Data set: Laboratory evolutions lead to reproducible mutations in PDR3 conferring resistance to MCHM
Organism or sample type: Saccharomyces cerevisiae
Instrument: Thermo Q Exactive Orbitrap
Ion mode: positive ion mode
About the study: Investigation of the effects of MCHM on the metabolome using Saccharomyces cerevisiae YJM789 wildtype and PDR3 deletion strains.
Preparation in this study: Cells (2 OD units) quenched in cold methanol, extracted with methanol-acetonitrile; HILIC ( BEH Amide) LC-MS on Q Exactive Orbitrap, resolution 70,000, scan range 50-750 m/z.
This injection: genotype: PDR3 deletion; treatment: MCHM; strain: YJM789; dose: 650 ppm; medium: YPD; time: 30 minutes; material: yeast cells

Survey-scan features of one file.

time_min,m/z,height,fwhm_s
1.67,357.131,1.9e5,6
1.67,401.157,1.9e5,3
1.67,547.399,1.6e5,11
1.67,223.989,1.6e5,6
1.67,330.203,1.5e5,7
1.67,397.163,1.5e5,7
1.67,141.959,1.3e5,3
1.67,364.342,1.0e5,6
1.68,331.198,1.1e6,3
1.68,331.177,8.0e5,3
1.68,381.154,4.7e5,2
1.68,158.913,4.6e5,4
1.68,284.101,3.4e5,4
1.68,316.187,2.1e5,9
1.68,167.013,1.8e5,7
1.68,300.120,1.8e5,3
1.68,268.176,1.3e5,10
1.68,97.040,1.3e5,10
1.68,380.337,1.2e5,6
1.68,138.066,1.2e5,10
1.68,319.284,1.1e5,7
1.68,83.052,1.0e5,8
1.70,525.304,2.6e6,3
1.70,149.993,1.7e6,4
1.70,326.133,1.6e6,2
1.70,154.073,9.0e5,2
1.70,90.043,7.9e5,3
1.70,285.968,7.3e5,2
1.70,64.015,6.9e5,9
1.70,229.119,3.5e5,5
1.70,180.895,3.1e5,4
1.70,141.114,2.3e5,15
1.70,368.037,1.7e5,3
1.71,202.007,1.7e6,3
1.71,242.926,1.6e6,4
1.71,405.969,1.5e6,5
1.71,175.046,9.7e5,3
1.71,473.956,9.6e5,2
1.71,230.114,8.9e5,4
1.71,332.182,8.9e5,4
